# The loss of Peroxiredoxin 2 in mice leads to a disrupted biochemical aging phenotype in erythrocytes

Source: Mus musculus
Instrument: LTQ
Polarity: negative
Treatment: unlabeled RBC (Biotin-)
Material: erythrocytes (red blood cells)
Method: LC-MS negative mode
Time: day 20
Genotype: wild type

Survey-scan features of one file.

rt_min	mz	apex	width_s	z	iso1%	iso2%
0.69	288.9	1.5e4	5	-	-	-
0.69	692.4	1.5e4	3	-	-	-
0.69	437.8	1.5e4	5	-	-	-
0.69	770.1	1.4e4	4	-	-	-
0.69	761.7	1.4e4	2	-	-	-
0.69	676.4	1.4e4	4	-	-	-
0.69	529.6	1.3e4	5	-	-	-
0.69	630.9	1.3e4	3	-	-	-
0.69	741.8	1.3e4	3	-	-	-
0.69	527.6	1.2e4	5	-	-	-
0.69	723.5	1.2e4	3	-	-	-
0.69	330.7	1.2e4	5	-	-	-
0.69	870.9	1.2e4	3	-	-	-
0.69	895.6	1.1e4	2	-	-	-
0.69	966.6	9.9e3	4	-	-	-
0.70	825.4	1.5e4	3	1	65	-
0.70	780.4	1.5e4	2	-	-	-
0.70	804.6	1.5e4	3	-	-	-
0.70	622.5	1.5e4	4	-	-	-
0.70	789.5	1.5e4	3	-	-	-
0.70	665.3	1.5e4	5	-	-	-
0.70	767.0	1.5e4	4	-	-	-
0.70	730.3	1.4e4	4	-	-	-
0.70	867.7	1.3e4	3	-	-	-
0.70	569.8	1.3e4	5	-	-	-
0.70	545.8	1.3e4	5	-	-	-
0.70	330.0	1.2e4	5	-	-	-
0.70	821.0	1.2e4	5	-	-	-
0.70	603.2	1.2e4	3	-	-	-
0.70	742.4	1.2e4	5	-	-	-
0.70	770.5	1.1e4	3	-	-	-
0.70	342.7	1.0e4	4	-	-	-
0.70	760.4	9.8e3	4	-	-	-
0.70	319.6	8.6e3	6	-	-	-
0.70	835.5	8.3e3	3	-	-	-
0.71	763.6	1.6e4	3	-	-	-
0.71	375.6	1.5e4	3	-	-	-
0.71	224.2	1.5e4	4	-	-	-
0.71	262.9	1.5e4	6	-	-	-
0.71	672.7	1.5e4	4	-	-	-
0.71	787.4	1.5e4	5	-	-	-
0.71	786.4	1.5e4	3	-	-	-
0.71	367.8	1.4e4	5	-	-	-
0.71	830.4	1.4e4	4	-	-	-
0.71	731.4	1.4e4	4	-	-	-
0.71	651.6	1.4e4	2	-	-	-
0.71	671.6	1.4e4	3	-	-	-
0.71	945.1	1.3e4	3	-	-	-
0.71	711.9	1.3e4	2	-	-	-
0.71	879.3	1.3e4	4	-	-	-
0.71	875.0	1.3e4	4	-	-	-
0.71	772.5	1.3e4	2	-	-	-
0.71	332.0	1.3e4	3	-	-	-
0.71	878.3	1.2e4	5	-	-	-
0.71	174.2	1.2e4	4	-	-	-
0.71	253.2	1.2e4	3	-	-	-
0.71	560.7	1.2e4	4	-	-	-
0.71	858.8	1.2e4	3	-	-	-
0.71	808.4	1.0e4	4	-	-	-
0.71	856.9	1.0e4	4	-	-	-
0.71	418.2	9.9e3	3	-	-	-
0.71	148.4	8.5e3	8	-	-	-
0.71	762.8	1.5e4	4	-	-	-
0.71	724.8	1.4e4	3	-	-	-
0.71	729.7	1.4e4	4	-	-	-
0.71	749.5	1.3e4	3	-	-	-
0.71	387.9	1.3e4	5	-	-	-
0.71	860.4	1.3e4	4	-	-	-
0.71	827.0	1.2e4	4	-	-	-
0.71	600.3	1.2e4	5	-	-	-
0.71	397.5	1.2e4	2	-	-	-
0.71	894.3	1.2e4	3	-	-	-
0.71	721.6	1.2e4	3	-	-	-
0.71	921.3	1.2e4	3	-	-	-
0.71	563.9	1.1e4	3	-	-	-
0.71	771.3	1.0e4	3	-	-	-
0.71	784.2	9.6e3	2	-	-	-
0.72	663.7	1.5e4	3	-	-	-
0.72	726.7	1.5e4	3	-	-	-
0.72	514.7	1.5e4	1	-	-	-
0.72	697.8	1.5e4	4	-	-	-
0.72	841.8	1.5e4	3	-	-	-
0.72	493.9	1.4e4	3	-	-	-
0.72	822.0	1.4e4	4	-	-	-
0.72	744.7	1.4e4	4	-	-	-
0.72	406.8	1.3e4	4	-	-	-
0.72	768.0	1.3e4	2	-	-	-
0.72	738.7	1.3e4	3	-	-	-
0.72	482.1	1.2e4	3	-	-	-
0.72	291.2	1.2e4	3	-	-	-
0.72	331.0	1.1e4	3	-	-	-
0.72	614.0	1.1e4	3	-	-	-
0.72	376.0	1.0e4	3	-	-	-
0.72	802.7	1.0e4	5	-	-	-
0.72	549.6	8.5e3	3	-	-	-
0.72	116.2	6.8e3	3	-	-	-
0.72	159.2	6.7e3	3	-	-	-
0.73	629.3	1.5e4	5	-	-	-
0.73	317.9	1.2e4	3	-	-	-
0.73	500.1	1.2e4	2	-	-	-
